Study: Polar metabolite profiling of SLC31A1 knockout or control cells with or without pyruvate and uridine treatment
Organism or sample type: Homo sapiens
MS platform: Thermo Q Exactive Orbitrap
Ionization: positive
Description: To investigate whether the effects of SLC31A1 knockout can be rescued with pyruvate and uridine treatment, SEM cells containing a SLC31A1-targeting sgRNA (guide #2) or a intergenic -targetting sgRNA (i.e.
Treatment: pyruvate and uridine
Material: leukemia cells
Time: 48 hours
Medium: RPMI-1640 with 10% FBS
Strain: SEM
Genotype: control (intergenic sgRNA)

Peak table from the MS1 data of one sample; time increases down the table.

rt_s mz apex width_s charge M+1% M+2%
719 189.179 4.0e4 60 - - -
719 249.024 3.7e4 6 - - -
719 462.035 3.7e4 18 - - -
719 157.170 3.4e4 89 - - -
719 315.033 3.3e4 12 - - -
721 406.096 1.1e5 24 - - -
721 606.083 9.6e4 12 - - -
721 398.994 9.1e4 17 - - -
721 529.081 6.3e4 34 - - -
721 536.007 5.1e4 23 - - -
721 475.107 3.7e4 60 - - -
721 292.988 3.3e4 8 - - -
721 429.063 2.7e4 34 - - -
722 337.135 4.5e4 29 - - -
722 557.124 4.4e4 12 - - -
722 233.077 3.8e4 71 - - -
722 540.100 3.3e4 15 - - -
722 348.069 3.2e4 57 - - -
722 133.061 3.1e4 20 - - -
724 488.124 1.5e5 26 - - -
724 320.060 1.4e5 17 - - -
724 160.133 3.1e4 157 - - -
725 493.079 7.0e4 54 - - -
725 383.060 3.8e4 32 - - -
725 523.129 3.4e4 12 - - -
725 546.988 2.9e4 15 - - -
727 399.091 1.8e5 14 - - -
727 382.077 1.4e5 17 - - -
727 405.043 1.3e5 15 - - -
727 342.042 5.1e4 20 - - -
727 397.097 4.1e4 18 - - -
727 404.046 4.0e4 11 - - -
727 381.081 3.6e4 11 - - -
727 214.180 3.3e4 286 - - -
727 444.378 2.9e4 105 - - -
728 483.991 1.6e5 18 - - -
728 516.119 6.2e4 95 - - -
728 505.959 6.1e4 20 - - -
728 468.097 6.1e4 63 - - -
728 427.025 3.8e4 12 - - -
730 463.071 1.8e5 18 1 17 -
730 473.090 2.8e4 48 - - -
730 501.028 2.8e4 14 - - -
731 485.053 1.5e5 15 1 22 -
731 306.092 1.4e5 12 - - -
731 328.074 4.4e4 11 - - -
731 321.044 3.7e4 40 - - -
731 367.049 3.4e4 22 - - -
731 519.097 3.3e4 68 - - -
731 409.058 3.3e4 34 - - -
731 618.194 3.0e4 20 - - -
731 84.064 2.9e4 65 - - -
733 407.042 3.9e5 15 1 14 -
733 249.108 2.4e5 11 - - -
733 231.097 1.8e5 11 - - -
733 216.087 8.3e4 21 - - -
733 423.016 6.5e4 14 - - -
733 508.128 4.8e4 21 - - -
733 539.118 4.5e4 17 - - -
733 201.087 3.9e4 22 - - -
733 489.086 3.9e4 49 - - -
733 183.076 3.3e4 52 - - -
733 560.123 3.2e4 23 - - -
733 305.049 2.9e4 9 - - -
733 386.108 2.7e4 32 - - -
734 549.109 3.6e4 94 - - -
734 412.106 3.1e4 38 - - -
734 430.117 2.7e4 22 - - -
736 601.123 6.4e4 34 - - -
737 189.160 1.7e5 20 - - -
737 258.110 1.1e5 15 - - -
737 433.059 4.4e4 34 - - -
737 113.071 3.7e4 272 - - -
739 397.086 1.1e5 25 - - -
739 191.139 5.6e4 57 - - -
739 396.091 3.6e4 26 - - -
742 405.064 5.1e4 20 - - -
742 630.147 4.5e4 28 - - -
742 450.087 4.3e4 71 - - -
742 830.588 3.9e4 12 - - -
744 424.100 1.8e5 12 - - -
744 280.113 4.8e4 17 - - -
744 89.071 4.7e4 286 - - -
744 554.132 3.5e4 61 - - -
744 510.120 3.2e4 11 - - -
744 116.107 3.0e4 232 - - -
744 491.103 2.8e4 45 - - -
744 429.023 2.7e4 18 - - -
744 732.179 2.7e4 28 - - -
745 453.086 1.1e5 25 - - -
745 407.080 1.1e5 178 - - -
745 498.109 7.2e4 74 - - -
745 589.099 3.3e4 48 - - -
747 475.068 9.1e4 40 1 37 -
747 423.076 4.3e4 68 - - -
747 126.128 2.7e4 206 - - -
748 531.097 3.3e4 62 - - -
750 116.071 3.1e5 22 - - -
750 115.087 7.5e4 23 - - -
750 429.063 3.6e4 45 - - -
750 70.065 3.0e4 35 - - -
750 433.038 2.8e4 26 - - -
751 339.054 3.1e5 14 1 13 -
751 446.093 1.4e5 18 - - -
751 369.248 1.4e5 18 1 20 -
751 377.010 4.6e4 15 - - -
751 445.097 4.4e4 23 - - -
751 451.049 3.6e4 20 - - -
751 185.165 3.5e4 278 - - -
751 621.565 3.2e4 25 - - -
751 482.113 2.8e4 48 - - -
751 188.129 2.8e4 342 - - -
753 363.054 2.2e5 14 1 14 -
753 406.096 1.3e5 22 1 22 -
753 385.036 1.1e5 18 - - -
753 380.081 1.0e5 18 - - -
753 384.112 6.7e4 17 - - -
753 456.096 5.5e4 23 1 36 -
753 445.058 4.3e4 69 - - -
753 401.010 3.4e4 18 - - -
754 345.043 4.1e4 20 - - -
754 434.127 3.7e4 15 - - -
754 290.268 3.4e4 326 - - -
756 408.112 1.0e5 18 - - -
756 584.139 5.4e4 38 - - -
756 405.026 4.2e4 12 - - -
756 511.091 3.9e4 28 - - -
756 411.052 3.8e4 20 - - -
756 134.101 3.7e4 18 - - -
756 451.070 2.8e4 74 - - -
757 377.031 6.1e4 14 - - -
757 396.075 6.1e4 17 - - -
757 551.125 5.9e4 17 - - -
759 394.096 5.8e4 17 - - -
759 603.022 3.5e4 14 - - -
759 456.041 3.4e4 32 - - -
759 535.093 3.2e4 46 - - -
761 598.067 1.2e5 12 - - -
761 534.131 9.5e4 32 1 20 -
761 386.995 8.4e4 15 - - -
761 405.008 8.4e4 17 - - -
761 539.087 2.9e4 42 - - -
762 331.029 1.3e5 17 - - -
762 481.081 4.9e4 28 - - -
764 393.003 9.5e4 20 - - -
764 540.100 3.7e4 48 - - -
764 387.053 2.7e4 25 - - -
765 416.081 2.8e4 57 - - -
765 179.064 2.7e4 91 - - -
767 347.071 1.3e5 14 - - -
768 144.102 1.2e5 25 - - -
768 520.104 6.4e4 20 - - -
768 528.119 2.9e4 43 - - -
768 557.072 2.7e4 63 - - -
770 161.128 3.4e5 22 1 8 -
771 368.081 3.9e4 34 - - -
771 561.100 2.8e4 35 - - -
773 556.141 3.3e4 28 - - -
773 348.055 2.8e4 29 - - -
776 172.982 8.0e4 19 - - -
776 600.139 4.4e4 95 - - -
776 533.114 4.2e4 14 - - -
776 295.040 3.1e4 15 - - -
778 361.036 1.8e5 34 1 12 -
778 384.112 4.0e4 15 - - -
778 377.010 3.1e4 32 - - -
778 292.066 3.0e4 15 - - -
778 219.097 2.8e4 82 - - -
779 339.054 1.4e5 31 - - -
779 356.081 1.4e5 17 1 14 -
782 373.036 3.5e4 29 - - -
784 386.091 3.2e4 26 - - -
785 234.982 9.5e4 19 - - -
785 391.047 3.6e4 19 - - -
788 457.058 3.2e4 45 - - -
790 988.817 4.3e4 15 - - -
791 338.071 1.4e5 17 - - -
791 343.026 8.7e4 17 - - -
791 411.052 2.9e4 19 - - -
795 489.086 3.7e4 19 - - -
796 406.096 6.0e4 17 - - -
796 988.758 5.0e4 12 - - -
796 552.120 4.1e4 19 - - -
798 88.076 3.2e5 25 - - -
798 347.071 9.4e4 14 1 19 -
798 988.523 6.3e4 22 - - -
798 988.581 5.4e4 12 - - -
798 988.641 3.0e4 14 - - -
799 100.087 2.3e5 121 - - -
799 380.128 9.3e4 9 - - -
799 654.128 4.0e4 14 - - -
799 660.171 3.9e4 8 - - -
801 276.071 2.6e5 11 1 9 -
801 194.045 2.3e5 11 1 10 -
801 212.055 1.8e5 12 - - -
801 230.113 1.7e5 83 - - -
801 286.055 1.3e5 14 - - -
801 258.060 1.3e5 11 - - -
801 441.133 6.0e4 12 - - -
801 240.050 5.5e4 11 - - -
801 425.139 4.5e4 12 - - -
801 388.021 4.4e4 15 - - -
801 362.029 4.1e4 12 - - -
801 176.034 4.1e4 11 - - -
801 687.104 3.6e4 11 - - -
801 156.029 3.4e4 17 - - -
801 163.075 3.2e4 367 - - -
801 138.019 3.2e4 8 - - -
801 681.095 2.9e4 6 - - -
801 993.700 2.8e4 43 - - -
801 129.018 2.8e4 11 - - -
801 222.040 2.7e4 8 - - -
801 73.902 2.7e4 6 - - -
802 203.103 3.4e5 57 1 9 -
802 88.076 3.1e5 17 - - -
802 366.039 2.0e5 15 1 13 -
802 456.097 7.2e4 22 - - -
802 385.071 7.1e4 14 1 23 -
802 503.064 5.8e4 40 - - -
802 339.102 5.4e4 11 - - -
802 166.050 5.3e4 15 - - -
802 382.013 3.9e4 12 - - -
802 207.124 3.4e4 99 - - -
802 407.053 3.2e4 14 - - -
802 152.034 3.0e4 22 - - -
802 426.049 2.9e4 6 - - -
804 481.081 7.8e4 22 - - -
804 155.107 2.7e4 324 - - -
805 461.053 2.8e4 29 - - -
808 100.112 8.6e4 480 - - -
808 443.093 3.0e4 20 - - -
808 302.243 2.9e4 74 - - -
812 249.108 7.9e4 8 - - -
813 246.181 1.1e5 22 - - -
815 988.756 3.0e4 11 - - -
816 137.116 4.1e4 23 - - -
818 136.100 4.8e4 19 - - -
819 154.124 1.1e5 23 - - -
819 90.094 3.7e4 20 - - -
821 366.065 3.0e5 20 1 15 -
821 371.020 1.6e5 19 1 13 -
821 349.039 7.4e4 20 - - -
821 714.470 4.0e4 53 - - -
821 199.091 4.0e4 26 - - -
821 386.995 3.5e4 19 - - -
821 154.130 3.2e4 19 - - -
822 714.721 7.0e4 23 - - -
824 412.071 4.9e4 19 - - -
824 628.131 2.9e4 51 - - -
825 393.003 4.5e4 19 - - -
827 779.420 5.8e4 9 - - -
827 779.694 5.2e4 31 - - -
829 714.805 6.4e4 28 - - -
829 779.786 4.3e4 14 - - -
832 857.663 3.4e4 14 - - -
832 779.877 3.1e4 14 - - -
833 401.031 4.2e4 25 - - -
835 343.026 6.7e4 12 - - -
835 396.075 2.8e4 43 - - -
836 102.055 3.8e5 8 - - -
836 70.065 1.1e5 8 - - -
836 321.044 4.8e4 12 - - -
836 857.462 3.9e4 23 - - -
838 560.106 6.9e4 17 - - -
838 281.028 3.3e4 32 - - -
839 627.116 4.2e4 14 - - -
841 175.179 1.1e5 14 - - -
841 779.603 7.2e4 25 - - -
841 237.196 3.8e4 85 - - -
841 75.075 3.6e4 17 - - -
842 175.125 2.2e5 26 - - -
842 714.888 4.4e4 45 - - -
842 179.064 4.2e4 63 - - -
842 484.092 3.8e4 12 - - -
842 779.330 3.5e4 14 - - -
842 175.142 3.0e4 14 - - -
844 175.108 1.3e5 15 - - -
844 714.554 8.5e4 11 - - -
844 229.199 5.2e4 354 - - -
844 175.133 4.9e4 25 - - -
844 74.023 2.9e4 12 - - -
846 130.097 3.7e5 22 1 5 -
846 70.065 2.0e5 20 - - -
846 779.512 6.9e4 11 - - -
846 175.106 5.6e4 14 - - -
846 219.109 5.4e4 17 - - -
846 828.085 5.3e4 28 - - -
846 202.180 5.1e4 419 - - -
846 218.186 5.1e4 42 - - -
846 238.115 5.0e4 25 - - -
846 179.090 4.5e4 15 - - -
846 175.103 3.7e4 23 - - -
846 715.056 3.5e4 8 - - -
846 212.164 3.2e4 298 - - -
846 277.200 3.1e4 260 - - -
846 714.972 3.1e4 26 - - -
846 235.057 3.0e4 15 - - -
847 184.130 1.7e5 23 - - -
847 207.109 1.3e5 22 - - -
847 116.071 1.3e5 29 - - -
847 167.104 1.1e5 22 - - -
847 253.096 9.2e4 23 - - -
847 157.108 7.7e4 20 - - -
847 75.075 6.2e4 19 - - -
847 128.071 3.6e4 359 - - -
847 73.063 3.4e4 25 - - -
847 149.060 3.2e4 339 - - -
847 734.977 2.9e4 6 - - -
847 122.084 2.7e4 20 - - -
849 88.076 3.1e5 37 - - -
849 175.112 2.8e5 23 - - -
849 219.083 1.3e5 23 - - -
849 138.105 1.0e5 14 - - -
849 185.120 9.1e4 20 - - -
849 187.131 5.8e4 19 - - -
849 229.091 4.1e4 22 - - -
849 391.051 4.1e4 12 - - -
849 213.075 3.7e4 18 - - -
849 237.081 3.3e4 20 - - -
849 185.116 2.9e4 20 - - -
850 175.128 2.2e5 9 - - -
850 175.131 6.3e4 22 - - -
850 710.072 4.4e4 37 - - -
850 263.104 3.1e4 19 - - -
852 714.639 8.6e4 6 - - -
852 311.178 4.5e4 324 - - -
852 710.358 4.2e4 20 - - -
852 175.095 3.3e4 20 - - -
852 185.139 3.2e4 17 - - -
852 185.062 2.8e4 15 - - -
852 198.185 2.7e4 91 - - -
852 175.146 2.7e4 28 - - -
853 102.055 3.8e5 8 - - -
853 163.071 8.2e4 105 - - -
853 154.044 6.4e4 443 - - -
853 170.118 4.5e4 400 - - -
853 248.124 4.4e4 68 - - -
853 114.055 3.2e4 390 - - -
853 227.212 2.9e4 254 - - -
855 184.181 1.4e5 520 - - -
855 175.181 1.1e5 20 - - -
855 521.063 1.0e5 15 1 24 -
855 186.196 5.1e4 372 - - -
855 185.195 2.9e4 23 - - -
856 445.977 4.0e4 79 - - -
859 88.076 3.4e5 237 - - -
859 241.155 5.1e4 152 - - -
859 142.123 3.2e4 373 - - -
859 119.090 2.7e4 130 - - -
863 113.107 2.4e5 149 - - -
863 531.059 4.5e4 34 - - -
864 102.055 3.6e5 28 - - -
866 526.104 7.5e4 39 - - -
866 294.226 3.7e4 364 - - -
866 828.252 3.4e4 46 - - -
869 186.149 2.8e4 243 - - -
870 419.061 4.3e4 12 - - -
870 97.991 3.4e4 151 - - -
872 709.786 3.0e4 70 - - -
873 189.135 7.9e4 25 - - -
877 227.183 3.3e4 269 - - -
878 202.119 3.8e4 60 - - -
880 456.937 1.2e5 17 1 22 -
887 257.933 6.4e4 23 - - -
887 190.119 6.2e4 43 - - -
898 129.066 5.7e4 110 - - -
901 505.063 4.7e4 14 - - -
901 256.175 3.0e4 251 - - -
903 221.113 3.3e4 45 - - -
908 798.993 5.2e4 29 - - -
908 156.138 3.5e4 167 - - -
909 498.109 6.1e4 17 - - -
911 146.165 3.0e5 87 - - -
911 273.254 2.8e4 132 - - -
912 152.047 1.7e5 488 1 6 -
912 284.196 4.9e4 284 - - -
912 289.248 3.3e4 99 - - -
912 436.340 3.1e4 147 - - -
912 296.045 2.7e4 110 - - -
918 172.133 1.3e5 399 - - -
920 177.066 3.1e4 336 - - -
921 709.929 3.5e4 47 - - -
925 710.216 3.3e4 11 - - -
931 144.982 1.2e5 132 - - -
932 146.165 3.6e5 28 - - -
934 119.081 3.4e4 65 - - -
946 709.786 2.7e4 12 - - -
949 193.143 3.0e4 344 - - -
957 206.113 6.0e4 33 - - -
959 236.124 5.7e4 33 - - -
960 139.018 8.9e4 409 - - -
960 557.053 3.2e4 20 - - -
963 139.123 3.5e5 131 - - -
963 552.101 4.6e4 17 - - -
968 146.165 3.9e5 26 - - -
968 139.087 2.9e4 338 - - -
970 353.954 2.9e4 134 - - -
971 162.087 7.6e4 43 - - -
974 234.077 5.7e4 200 - - -
977 144.077 3.1e4 48 - - -
